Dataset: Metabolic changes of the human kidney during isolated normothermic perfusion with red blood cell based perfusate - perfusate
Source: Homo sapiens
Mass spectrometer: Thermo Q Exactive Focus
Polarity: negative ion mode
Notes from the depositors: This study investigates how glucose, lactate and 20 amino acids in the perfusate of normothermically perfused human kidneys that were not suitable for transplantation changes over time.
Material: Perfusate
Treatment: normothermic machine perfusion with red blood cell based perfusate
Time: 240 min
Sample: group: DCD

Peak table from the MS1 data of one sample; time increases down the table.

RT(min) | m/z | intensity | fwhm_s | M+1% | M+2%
10.48 | 259.091 | 2.0e5 | 10 | - | -
10.48 | 200.054 | 1.1e5 | 15 | - | -
10.48 | 292.016 | 1.1e5 | 14 | - | -
10.48 | 214.039 | 8.5e4 | 14 | - | -
10.48 | 308.060 | 5.5e4 | 66 | - | -
10.48 | 286.042 | 4.9e4 | 15 | - | -
10.48 | 160.061 | 7.6e4 | 101 | - | -
10.50 | 144.030 | 5.9e4 | 42 | - | -
10.50 | 405.136 | 7.5e4 | 14 | - | -
10.50 | 202.033 | 4.7e4 | 11 | - | -
10.51 | 130.022 | 4.7e4 | 24 | - | -
10.53 | 105.019 | 2.0e5 | 35 | - | -
10.53 | 160.081 | 4.6e4 | 17 | - | -
10.53 | 96.986 | 4.1e4 | 27 | - | -
10.54 | 119.001 | 3.4e4 | 5 | - | -
10.55 | 122.033 | 4.5e4 | 9 | - | -
10.56 | 217.976 | 4.8e4 | 16 | - | -
10.58 | 135.030 | 1.9e5 | 14 | - | -
10.59 | 215.039 | 1.0e5 | 9 | - | -
10.59 | 271.102 | 6.9e4 | 7 | - | -
10.59 | 152.044 | 5.1e4 | 11 | - | -
10.59 | 212.066 | 4.8e4 | 6 | - | -
10.59 | 231.087 | 2.9e4 | 34 | - | -
10.60 | 417.148 | 7.0e4 | 10 | - | -
10.60 | 436.059 | 2.9e4 | 49 | - | -
10.60 | 244.961 | 2.9e4 | 46 | - | -
10.61 | 143.035 | 7.2e4 | 26 | - | -
10.62 | 119.000 | 4.7e4 | 9 | - | -
10.62 | 153.032 | 3.1e4 | 22 | - | -
10.65 | 119.001 | 4.2e4 | 3 | - | -
10.66 | 122.032 | 3.9e4 | 2 | - | -
10.68 | 245.075 | 2.7e4 | 9 | - | -
10.68 | 235.953 | 1.3e5 | 44 | - | -
10.69 | 152.986 | 3.8e4 | 19 | - | -
10.69 | 144.030 | 3.8e4 | 12 | - | -
10.70 | 145.050 | 4.2e4 | 81 | - | -
10.72 | 284.919 | 4.2e4 | 55 | - | -
10.72 | 237.949 | 4.0e4 | 25 | - | -
10.72 | 201.077 | 3.5e4 | 20 | - | -
10.72 | 158.993 | 3.4e4 | 29 | - | -
10.73 | 338.118 | 9.9e4 | 12 | 21 | -
10.73 | 191.056 | 6.1e4 | 38 | - | -
10.73 | 151.026 | 2.5e5 | 132 | - | -
10.73 | 189.013 | 1.0e5 | 9 | - | -
10.73 | 382.107 | 4.1e4 | 12 | - | -
10.73 | 217.108 | 3.4e4 | 24 | - | -
10.73 | 157.014 | 2.9e4 | 26 | - | -
10.74 | 203.056 | 1.1e5 | 14 | - | -
10.77 | 216.023 | 7.2e4 | 9 | - | -
10.77 | 122.033 | 4.4e4 | 6 | - | -
10.78 | 74.025 | 1.6e5 | 14 | - | -
10.78 | 272.086 | 1.4e5 | 7 | - | -
10.78 | 331.063 | 1.2e5 | 8 | 12 | -
10.78 | 313.112 | 1.1e5 | 6 | - | -
10.78 | 173.045 | 8.0e4 | 25 | - | -
10.78 | 231.059 | 7.2e4 | 6 | - | -
10.78 | 278.000 | 6.7e4 | 8 | - | -
10.78 | 258.070 | 3.1e4 | 7 | - | -
10.78 | 272.026 | 2.9e4 | 9 | - | -
10.79 | 290.037 | 1.1e5 | 9 | - | -
10.79 | 319.026 | 7.9e4 | 7 | - | -
10.79 | 219.087 | 3.5e4 | 10 | - | -
10.79 | 217.071 | 3.2e4 | 23 | - | -
10.79 | 98.972 | 9.6e4 | 28 | - | -
10.79 | 167.043 | 8.6e4 | 10 | - | -
10.79 | 189.077 | 7.3e4 | 10 | - | -
10.79 | 250.104 | 5.7e4 | 10 | - | -
10.79 | 200.023 | 5.2e4 | 9 | - | -
10.79 | 114.019 | 4.8e4 | 23 | - | -
10.79 | 299.097 | 4.5e4 | 6 | - | -
10.79 | 187.061 | 4.1e4 | 26 | - | -
10.79 | 263.113 | 3.9e4 | 11 | - | -
10.79 | 182.068 | 3.8e4 | 32 | - | -
10.79 | 203.092 | 3.5e4 | 18 | - | -
10.80 | 186.077 | 1.1e5 | 54 | - | -
10.80 | 227.065 | 8.7e4 | 12 | - | -
10.80 | 152.033 | 7.1e4 | 7 | - | -
10.80 | 138.019 | 6.0e4 | 177 | - | -
10.80 | 288.083 | 4.2e4 | 20 | - | -
10.80 | 233.103 | 3.1e4 | 17 | - | -
10.80 | 291.131 | 6.9e4 | 5 | - | -
10.80 | 173.093 | 4.8e4 | 29 | - | -
10.80 | 187.024 | 4.1e4 | 16 | - | -
10.80 | 132.027 | 4.0e4 | 7 | - | -
10.81 | 115.921 | 2.5e5 | 7 | - | -
10.81 | 208.057 | 1.5e5 | 6 | - | -
10.81 | 125.035 | 3.3e4 | 14 | - | -
10.81 | 433.150 | 2.9e4 | 11 | - | -
10.81 | 317.047 | 2.9e4 | 9 | - | -
10.82 | 158.046 | 1.3e5 | 14 | - | -
10.82 | 159.030 | 7.3e4 | 12 | - | -
10.82 | 146.059 | 6.8e4 | 10 | - | -
10.82 | 161.913 | 4.8e4 | 5 | - | -
10.82 | 289.104 | 3.2e4 | 7 | - | -
10.82 | 116.921 | 3.2e4 | 6 | - | -
10.82 | 183.004 | 2.8e4 | 26 | - | -
10.82 | 203.960 | 8.3e4 | 6 | - | -
10.82 | 200.997 | 7.9e4 | 6 | - | -
10.82 | 161.009 | 5.3e4 | 12 | - | -
10.82 | 173.072 | 5.0e4 | 199 | - | -
10.82 | 190.018 | 4.9e4 | 7 | - | -
10.82 | 202.072 | 4.0e4 | 5 | - | -
10.82 | 182.986 | 3.8e4 | 6 | - | -
10.82 | 209.041 | 3.1e4 | 5 | - | -
10.83 | 432.147 | 1.4e5 | 9 | - | -
10.83 | 160.025 | 1.3e5 | 6 | - | -
10.83 | 244.987 | 9.7e4 | 6 | - | -
10.83 | 202.012 | 9.0e4 | 3 | - | -
10.83 | 218.067 | 7.4e4 | 6 | - | -
10.83 | 292.114 | 6.8e4 | 5 | - | -
10.83 | 132.923 | 6.2e4 | 9 | - | -
10.83 | 157.986 | 6.0e4 | 3 | - | -
10.83 | 237.894 | 3.6e4 | 3 | - | -
10.83 | 195.992 | 3.4e4 | 6 | - | -
10.83 | 235.896 | 3.0e4 | 4 | - | -
10.83 | 285.085 | 2.9e4 | 5 | - | -
10.83 | 391.121 | 1.9e5 | 12 | - | -
10.83 | 238.941 | 1.3e5 | 5 | - | -
10.83 | 147.066 | 1.1e5 | 131 | - | -
10.83 | 186.038 | 1.1e5 | 12 | - | -
10.83 | 274.824 | 7.7e4 | 6 | - | -
10.83 | 241.059 | 7.4e4 | 5 | - | -
10.83 | 159.970 | 5.2e4 | 6 | - | -
10.83 | 143.915 | 4.4e4 | 62 | - | -
10.83 | 112.040 | 3.7e4 | 12 | - | -
10.83 | 200.033 | 3.6e4 | 6 | - | -
10.83 | 222.947 | 3.3e4 | 5 | - | -
10.84 | 138.970 | 1.4e5 | 5 | - | -
10.84 | 113.035 | 7.4e4 | 14 | - | -
10.84 | 189.040 | 6.8e4 | 18 | - | -
10.84 | 272.062 | 6.1e4 | 58 | - | -
10.84 | 202.035 | 5.3e4 | 5 | - | -
10.84 | 196.902 | 4.9e4 | 7 | - | -
10.84 | 106.039 | 3.1e4 | 11 | - | -
10.84 | 364.065 | 2.8e4 | 11 | - | -
10.84 | 272.883 | 2.8e4 | 7 | - | -
10.85 | 195.905 | 2.0e5 | 9 | - | -
10.85 | 192.911 | 5.8e4 | 8 | - | -
10.85 | 195.915 | 4.8e4 | 5 | - | -
10.85 | 343.994 | 4.2e4 | 5 | - | -
10.85 | 216.994 | 3.1e4 | 4 | - | -
10.85 | 657.066 | 3.0e4 | 10 | - | -
10.85 | 172.968 | 9.1e4 | 5 | - | -
10.85 | 272.893 | 7.0e4 | 6 | - | -
10.85 | 240.000 | 4.8e4 | 6 | - | -
10.85 | 276.988 | 4.3e4 | 6 | - | -
10.85 | 232.046 | 3.8e4 | 12 | - | -
10.85 | 190.035 | 3.7e4 | 5 | - | -
10.85 | 418.131 | 3.7e4 | 8 | - | -
10.85 | 392.123 | 3.4e4 | 12 | - | -
10.85 | 228.876 | 3.2e4 | 5 | - | -
10.85 | 250.878 | 3.2e4 | 4 | - | -
10.85 | 213.963 | 3.2e4 | 8 | - | -
10.85 | 125.900 | 2.8e4 | 17 | - | -
10.86 | 257.016 | 4.6e4 | 5 | - | -
10.86 | 245.971 | 3.9e4 | 5 | - | -
10.86 | 166.980 | 3.5e4 | 4 | - | -
10.86 | 72.009 | 3.3e4 | 15 | - | -
10.86 | 202.945 | 3.3e4 | 43 | - | -
10.86 | 185.989 | 3.3e4 | 15 | - | -
10.86 | 131.023 | 2.8e4 | 5 | - | -
10.87 | 265.147 | 4.5e4 | 15 | - | -
10.87 | 325.184 | 3.0e4 | 24 | - | -
10.88 | 195.051 | 8.7e4 | 77 | - | -
10.88 | 223.046 | 4.1e4 | 5 | - | -
10.92 | 220.119 | 1.1e5 | 9 | - | -
10.92 | 186.985 | 7.2e4 | 15 | - | -
10.92 | 118.999 | 5.4e4 | 6 | - | -
10.92 | 182.997 | 7.9e4 | 25 | - | -
10.92 | 158.009 | 4.2e4 | 15 | - | -
10.92 | 494.071 | 3.6e4 | 3 | - | -
10.94 | 369.982 | 2.1e5 | 12 | - | -
10.94 | 465.970 | 3.1e4 | 15 | - | -
10.94 | 122.032 | 3.2e4 | 9 | - | -
10.95 | 493.072 | 3.5e4 | 9 | - | -
10.95 | 452.045 | 4.5e4 | 9 | - | -
10.97 | 368.984 | 2.1e5 | 12 | - | -
10.97 | 96.986 | 3.4e4 | 1 | - | -
10.98 | 696.009 | 2.0e5 | 9 | - | -
10.98 | 635.086 | 1.8e5 | 12 | 62 | 24
10.98 | 697.007 | 1.7e5 | 9 | 66 | 25
10.98 | 173.499 | 2.2e5 | 11 | - | -
10.98 | 316.540 | 7.8e4 | 10 | - | -
10.98 | 317.039 | 7.7e4 | 11 | - | -
11.00 | 174.994 | 1.4e5 | 11 | 19 | -
11.00 | 695.011 | 1.2e5 | 7 | - | -
11.00 | 344.005 | 1.0e5 | 11 | 16 | -
11.00 | 317.539 | 4.9e4 | 11 | - | -
11.00 | 348.172 | 3.1e4 | 4 | - | -
11.01 | 188.056 | 1.4e5 | 13 | - | -
11.01 | 175.994 | 4.8e4 | 11 | - | -
11.01 | 302.005 | 4.2e4 | 10 | - | -
11.01 | 634.087 | 1.8e5 | 11 | - | -
11.01 | 252.914 | 7.8e4 | 5 | - | -
11.01 | 505.101 | 6.0e4 | 7 | - | -
11.01 | 445.967 | 5.3e4 | 8 | - | -
11.01 | 179.073 | 4.3e4 | 8 | - | -
11.01 | 176.933 | 4.0e4 | 5 | - | -
11.01 | 272.866 | 3.9e4 | 5 | - | -
11.01 | 204.051 | 3.6e4 | 14 | - | -
11.01 | 270.868 | 3.5e4 | 4 | - | -
11.01 | 175.937 | 3.1e4 | 5 | - | -
11.01 | 290.005 | 3.0e4 | 9 | - | -
11.01 | 258.015 | 2.9e4 | 11 | - | -
11.01 | 464.972 | 2.9e4 | 10 | - | -
11.02 | 455.071 | 2.0e5 | 5 | 14 | -
11.02 | 194.927 | 1.3e5 | 4 | - | -
11.02 | 282.961 | 5.5e4 | 7 | - | -
11.02 | 196.885 | 5.2e4 | 5 | - | -
11.02 | 98.966 | 3.3e4 | 2 | - | -
11.02 | 319.008 | 3.0e4 | 11 | - | -
11.03 | 132.030 | 1.2e5 | 18 | - | -
11.03 | 202.035 | 8.0e4 | 9 | - | -
11.03 | 123.027 | 5.3e4 | 84 | - | -
11.03 | 305.098 | 3.9e4 | 5 | - | -
11.03 | 166.980 | 3.1e4 | 9 | - | -
11.03 | 139.080 | 7.3e4 | 12 | - | -
11.03 | 112.098 | 6.3e4 | 11 | - | -
11.03 | 433.131 | 4.9e4 | 8 | - | -
11.04 | 156.087 | 1.5e5 | 7 | - | -
11.04 | 155.078 | 1.5e5 | 9 | - | -
11.04 | 370.979 | 7.4e4 | 12 | - | -
11.04 | 272.826 | 6.3e4 | 5 | - | -
11.04 | 155.081 | 2.8e4 | 12 | - | -
11.05 | 444.176 | 9.8e4 | 6 | - | -
11.05 | 391.045 | 8.6e4 | 5 | - | -
11.05 | 138.074 | 3.7e4 | 8 | - | -
11.05 | 405.027 | 3.5e4 | 5 | - | -
11.06 | 159.095 | 5.9e4 | 7 | - | -
11.06 | 239.094 | 3.9e4 | 10 | - | -
11.06 | 122.032 | 3.5e4 | 5 | - | -
11.06 | 148.050 | 2.8e4 | 8 | - | -
11.06 | 119.070 | 4.6e4 | 11 | - | -
11.06 | 365.003 | 3.2e4 | 15 | - | -
11.07 | 190.035 | 4.5e4 | 6 | - | -
11.08 | 678.038 | 1.1e5 | 5 | - | -
11.08 | 679.035 | 8.1e4 | 5 | 40 | -
11.08 | 290.953 | 5.5e4 | 4 | - | -
11.08 | 446.965 | 4.4e4 | 6 | - | -
11.08 | 171.499 | 3.1e4 | 3 | - | -
11.08 | 263.113 | 3.1e4 | 10 | - | -
11.08 | 202.072 | 4.8e4 | 9 | - | -
11.09 | 444.970 | 8.8e4 | 7 | - | -
11.09 | 98.967 | 5.8e4 | 10 | - | -
11.10 | 339.014 | 4.7e4 | 6 | - | -
11.10 | 338.016 | 1.3e5 | 4 | - | -
11.10 | 98.956 | 1.2e5 | 11 | - | -
11.10 | 393.662 | 5.7e4 | 6 | - | -
11.10 | 178.963 | 3.5e4 | 10 | - | -
11.11 | 384.045 | 1.8e5 | 12 | - | -
11.11 | 677.038 | 1.6e5 | 5 | - | -
11.11 | 487.128 | 1.0e5 | 7 | - | -
11.11 | 216.070 | 9.0e4 | 11 | - | -
11.11 | 291.216 | 7.3e4 | 3 | - | -
11.11 | 503.035 | 5.6e4 | 3 | 47 | -
11.11 | 661.066 | 4.5e4 | 11 | 51 | -
11.11 | 174.040 | 1.6e5 | 13 | - | -
11.11 | 159.939 | 5.7e4 | 13 | - | -
11.12 | 88.040 | 2.4e5 | 3 | - | -
11.12 | 201.025 | 1.4e5 | 9 | - | -
11.12 | 411.019 | 7.3e4 | 7 | - | -
11.12 | 335.035 | 6.8e4 | 7 | - | -
11.12 | 299.565 | 5.8e4 | 6 | 40 | -
11.12 | 119.000 | 5.2e4 | 9 | - | -
11.12 | 165.515 | 4.9e4 | 11 | - | -
11.12 | 434.072 | 3.7e4 | 11 | - | -
11.12 | 386.040 | 3.3e4 | 18 | - | -
11.12 | 651.077 | 3.0e4 | 6 | - | -
11.13 | 643.088 | 1.6e5 | 7 | 33 | 15
11.13 | 290.949 | 8.3e4 | 6 | - | -
11.13 | 476.083 | 5.7e4 | 6 | - | -
11.13 | 160.935 | 5.3e4 | 8 | - | -
11.13 | 663.058 | 4.1e4 | 5 | - | -
11.14 | 115.040 | 2.0e5 | 31 | - | -
11.14 | 157.025 | 6.6e4 | 5 | - | -
11.14 | 122.033 | 4.8e4 | 5 | - | -
11.14 | 358.143 | 4.6e4 | 9 | - | -
11.14 | 321.041 | 1.6e5 | 7 | 38 | -
11.14 | 166.509 | 7.0e4 | 13 | - | -
11.14 | 486.060 | 6.7e4 | 4 | 72 | -
11.14 | 140.986 | 5.2e4 | 5 | - | -
11.14 | 203.103 | 4.7e4 | 14 | - | -
11.14 | 338.518 | 3.8e4 | 6 | - | -
11.15 | 159.066 | 1.1e5 | 12 | - | -
11.15 | 600.138 | 7.1e4 | 7 | 59 | 33
11.15 | 157.523 | 4.6e4 | 7 | - | -
11.15 | 503.535 | 3.2e4 | 10 | - | -
11.15 | 646.255 | 5.4e4 | 8 | - | -
11.15 | 465.995 | 4.7e4 | 11 | - | -
11.15 | 428.001 | 4.7e4 | 8 | - | -
11.15 | 583.173 | 4.6e4 | 11 | - | -
11.15 | 98.025 | 2.8e4 | 18 | - | -
11.16 | 369.059 | 6.9e4 | 12 | - | -
11.16 | 144.030 | 4.3e4 | 11 | - | -
11.16 | 247.093 | 1.5e5 | 16 | - | -
11.16 | 159.114 | 6.4e4 | 13 | - | -
11.16 | 285.041 | 3.2e4 | 9 | - | -
11.16 | 134.054 | 3.1e4 | 17 | - | -
11.16 | 422.045 | 3.0e4 | 13 | - | -
11.17 | 328.872 | 7.8e4 | 4 | - | -
11.17 | 151.040 | 3.9e4 | 26 | - | -
11.17 | 219.087 | 2.7e4 | 15 | - | -
11.18 | 161.045 | 2.3e5 | 13 | - | -
11.18 | 340.021 | 7.0e4 | 10 | - | -
11.18 | 122.032 | 4.5e4 | 2 | - | -
11.18 | 283.025 | 3.1e4 | 10 | - | -
11.18 | 233.078 | 3.1e4 | 14 | - | -
11.19 | 358.106 | 2.1e5 | 32 | - | -
11.19 | 421.041 | 1.7e5 | 17 | - | -
11.19 | 273.073 | 1.1e5 | 16 | - | -
11.19 | 249.098 | 2.9e4 | 32 | - | -
11.19 | 423.038 | 6.6e4 | 16 | - | -
11.19 | 165.509 | 4.5e4 | 9 | - | -
11.19 | 88.012 | 4.5e4 | 13 | - | -
11.19 | 96.986 | 3.1e4 | 5 | - | -
11.20 | 119.069 | 5.6e4 | 18 | - | -
11.20 | 164.067 | 5.0e4 | 8 | - | -
11.20 | 392.025 | 2.9e4 | 13 | - | -
11.20 | 157.098 | 2.9e4 | 7 | - | -
11.20 | 165.040 | 7.1e4 | 71 | - | -
11.20 | 92.975 | 4.5e4 | 19 | - | -
11.20 | 187.072 | 4.4e4 | 16 | - | -
11.21 | 334.026 | 1.1e5 | 13 | - | -
11.21 | 332.027 | 7.8e4 | 13 | - | -
11.21 | 290.947 | 6.9e4 | 3 | - | -
11.21 | 504.994 | 6.0e4 | 10 | - | -
11.21 | 366.984 | 4.5e4 | 12 | - | -
11.21 | 505.039 | 4.5e4 | 6 | - | -
11.21 | 495.050 | 3.9e4 | 5 | - | -
11.21 | 331.528 | 3.2e4 | 11 | - | -
11.22 | 425.016 | 1.1e5 | 11 | - | -
11.22 | 377.024 | 8.2e4 | 5 | - | -
11.22 | 467.992 | 5.1e4 | 13 | - | -
11.22 | 308.552 | 3.9e4 | 11 | - | -
11.22 | 98.967 | 5.9e4 | 27 | - | -
11.22 | 393.043 | 4.9e4 | 12 | - | -
11.22 | 140.986 | 4.9e4 | 3 | - | -
11.22 | 229.082 | 3.7e4 | 11 | - | -
11.22 | 447.000 | 2.9e4 | 9 | - | -
11.23 | 165.009 | 1.4e5 | 13 | - | -
11.23 | 337.019 | 8.5e4 | 12 | - | -
11.23 | 291.220 | 7.0e4 | 4 | - | -
11.23 | 212.005 | 5.3e4 | 13 | - | -
11.23 | 244.001 | 4.9e4 | 13 | - | -
11.23 | 119.070 | 4.5e4 | 8 | - | -
11.23 | 515.031 | 3.4e4 | 12 | - | -
11.23 | 301.034 | 2.7e4 | 10 | - | -
11.23 | 311.019 | 8.0e4 | 6 | - | -
11.23 | 637.591 | 5.2e4 | 5 | - | -
11.23 | 77.298 | 4.9e4 | 12 | - | -
11.23 | 359.107 | 4.8e4 | 29 | - | -
11.23 | 117.056 | 4.5e4 | 30 | - | -
11.23 | 411.033 | 4.5e4 | 12 | - | -
11.23 | 681.047 | 3.8e4 | 11 | - | -
11.23 | 122.022 | 3.1e4 | 23 | - | -
11.23 | 989.094 | 3.0e4 | 10 | - | -
11.24 | 494.049 | 2.8e5 | 9 | 36 | -
11.24 | 472.573 | 2.0e5 | 9 | 35 | -
11.24 | 721.065 | 1.6e5 | 9 | 28 | -
11.24 | 311.168 | 3.7e4 | 33 | - | -
11.24 | 183.991 | 2.8e4 | 14 | - | -
11.24 | 164.510 | 1.4e5 | 13 | - | -
11.24 | 659.568 | 3.8e4 | 9 | - | -
11.25 | 131.035 | 1.8e5 | 10 | - | -
11.25 | 169.975 | 7.1e4 | 11 | - | -
11.25 | 168.006 | 5.5e4 | 7 | - | -
11.25 | 687.138 | 3.8e4 | 11 | - | -
11.25 | 152.035 | 3.1e4 | 45 | - | -
11.26 | 618.112 | 8.1e4 | 12 | - | -
11.26 | 638.095 | 6.5e4 | 11 | - | -
11.26 | 946.145 | 4.3e4 | 9 | - | -
11.26 | 88.040 | 1.9e5 | 24 | - | -
11.26 | 217.003 | 1.8e5 | 18 | - | -
11.26 | 349.098 | 9.6e4 | 59 | - | -
11.26 | 160.061 | 8.8e4 | 16 | - | -
11.26 | 221.066 | 6.4e4 | 1 | - | -
11.26 | 329.184 | 5.6e4 | 3 | - | -
11.26 | 140.986 | 4.7e4 | 1 | - | -
11.26 | 484.099 | 3.1e4 | 10 | - | -
11.26 | 824.081 | 2.8e4 | 6 | - | -
11.27 | 228.004 | 4.1e4 | 31 | - | -
11.27 | 473.573 | 4.1e4 | 5 | - | -
11.27 | 168.077 | 3.3e4 | 15 | - | -
11.27 | 329.195 | 5.7e4 | 4 | - | -
11.28 | 163.955 | 4.4e4 | 2 | - | -
11.30 | 156.012 | 4.3e4 | 71 | - | -
11.30 | 118.927 | 3.3e4 | 32 | - | -
11.30 | 130.948 | 1.4e5 | 19 | - | -
11.31 | 388.999 | 4.5e4 | 10 | - | -
11.31 | 122.032 | 4.0e4 | 5 | - | -
11.32 | 416.096 | 3.5e4 | 10 | - | -
11.32 | 389.014 | 3.0e4 | 5 | - | -
11.32 | 125.900 | 2.9e4 | 8 | - | -
11.32 | 185.989 | 4.7e4 | 13 | - | -
11.32 | 228.876 | 4.0e4 | 22 | - | -
11.33 | 135.895 | 2.9e4 | 14 | - | -
11.33 | 186.985 | 7.7e4 | 16 | - | -
11.35 | 159.077 | 5.0e4 | 3 | - | -
11.36 | 134.894 | 2.3e5 | 21 | - | -
11.36 | 187.024 | 4.8e4 | 15 | - | -
